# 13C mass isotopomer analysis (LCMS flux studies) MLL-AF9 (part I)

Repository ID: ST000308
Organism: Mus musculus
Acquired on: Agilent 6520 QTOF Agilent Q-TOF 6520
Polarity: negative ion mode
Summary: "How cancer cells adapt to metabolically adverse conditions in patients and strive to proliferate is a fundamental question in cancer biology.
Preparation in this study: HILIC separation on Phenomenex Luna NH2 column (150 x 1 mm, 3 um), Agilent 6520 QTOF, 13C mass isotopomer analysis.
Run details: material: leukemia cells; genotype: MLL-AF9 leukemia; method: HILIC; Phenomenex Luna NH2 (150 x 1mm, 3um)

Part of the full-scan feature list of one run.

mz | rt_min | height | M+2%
271.003 | 7.46 | 2.2e4 | -
249.020 | 7.46 | 2.2e4 | -
596.525 | 7.73 | 6.8e3 | -
810.521 | 7.76 | 9.9e3 | -
836.538 | 7.84 | 4.6e4 | -
837.540 | 7.89 | 1.4e4 | -
863.556 | 7.94 | 1.4e4 | -
753.542 | 7.94 | 7.5e3 | -
885.550 | 7.98 | 1.1e5 | -
752.539 | 7.99 | 1.6e4 | -
754.534 | 7.99 | 7.7e3 | -
572.481 | 8.01 | 3.6e5 | -
835.534 | 8.01 | 9.6e4 | -
861.550 | 8.01 | 8.5e4 | -
575.482 | 8.01 | 4.6e4 | -
888.573 | 8.01 | 8.7e3 | -
802.570 | 8.03 | 1.1e4 | -
887.559 | 8.08 | 2.5e4 | -
659.537 | 8.08 | 7.5e3 | -
809.518 | 8.09 | 2.1e4 | -
782.503 | 8.09 | 1.1e4 | -
574.480 | 8.11 | 1.3e5 | -
573.484 | 8.11 | 1.3e5 | -
320.124 | 8.11 | 1.0e4 | -
828.578 | 8.13 | 5.8e3 | -
676.459 | 8.18 | 7.8e3 | -
367.242 | 8.18 | 7.5e3 | -
775.549 | 8.21 | 3.4e4 | 17
118.050 | 8.24 | 2.0e4 | -
300.038 | 8.28 | 9.6e4 | -
301.036 | 8.28 | 1.1e4 | -
983.568 | 8.28 | 1.0e4 | -
935.559 | 8.29 | 7.9e3 | -
302.037 | 8.29 | 5.8e3 | -
216.068 | 8.33 | 1.1e4 | -
933.553 | 8.33 | 9.0e3 | -
218.075 | 8.34 | 6.9e3 | -
985.576 | 8.36 | 9.4e3 | -
959.568 | 8.36 | 7.7e3 | 78
934.557 | 8.38 | 6.3e3 | -
223.018 | 8.43 | 1.3e4 | -
221.011 | 8.43 | 1.0e4 | -
186.112 | 8.49 | 1.5e4 | -
732.481 | 8.49 | 1.2e4 | -
191.054 | 8.49 | 1.0e4 | -
187.041 | 8.51 | 2.5e4 | -
189.048 | 8.53 | 3.1e4 | -
188.049 | 8.58 | 1.0e4 | -
784.512 | 8.58 | 7.2e3 | -
759.500 | 8.61 | 9.8e3 | -
758.497 | 8.71 | 2.1e4 | -
203.019 | 8.74 | 1.2e4 | -
145.061 | 8.83 | 7.1e5 | -
127.050 | 8.84 | 6.2e4 | -
146.064 | 8.88 | 4.5e4 | -
325.032 | 8.88 | 9.6e3 | -
524.298 | 8.89 | 5.0e4 | 7
780.548 | 9.04 | 9.0e3 | -
218.102 | 9.06 | 1.3e4 | -
778.553 | 9.11 | 1.9e4 | -
804.566 | 9.14 | 8.6e3 | -
619.433 | 9.26 | 6.9e3 | -
249.030 | 9.26 | 6.0e3 | -
746.512 | 9.29 | 1.0e4 | -
779.555 | 9.33 | 8.6e3 | -
839.400 | 9.39 | 9.0e3 | 9
764.527 | 9.44 | 8.7e3 | -
128.034 | 9.46 | 1.7e5 | -
838.397 | 9.51 | 1.9e4 | -
113.035 | 9.53 | 2.1e4 | -
131.045 | 9.58 | 1.1e5 | -
114.020 | 9.61 | 1.5e4 | -
146.046 | 9.63 | 5.9e3 | -
834.528 | 9.64 | 1.8e4 | -
847.645 | 9.68 | 6.0e3 | -
217.081 | 9.76 | 1.3e4 | -
187.071 | 9.88 | 2.7e4 | -
714.507 | 9.88 | 9.1e3 | -
645.449 | 9.89 | 6.0e3 | -
154.061 | 9.94 | 2.5e4 | -
192.032 | 10.01 | 2.2e4 | -
173.056 | 10.06 | 7.3e3 | -
203.066 | 10.09 | 8.9e3 | -
214.047 | 10.16 | 5.8e4 | 2
576.495 | 10.16 | 1.4e4 | -
247.040 | 10.21 | 1.4e4 | -
350.108 | 10.24 | 7.7e3 | -
249.032 | 10.24 | 6.6e3 | -
135.029 | 10.48 | 1.5e4 | -
92.927 | 11.11 | 6.3e3 | -
266.802 | 11.14 | 6.9e3 | -
245.042 | 11.16 | 9.5e3 | -
59.014 | 11.19 | 8.9e3 | -
270.797 | 11.21 | 7.0e3 | -
141.016 | 11.23 | 3.5e4 | -
268.799 | 11.24 | 1.1e4 | -
257.923 | 11.48 | 6.3e3 | -
151.025 | 11.53 | 4.5e4 | 1
258.920 | 11.63 | 2.3e4 | -
330.918 | 11.68 | 8.7e3 | -
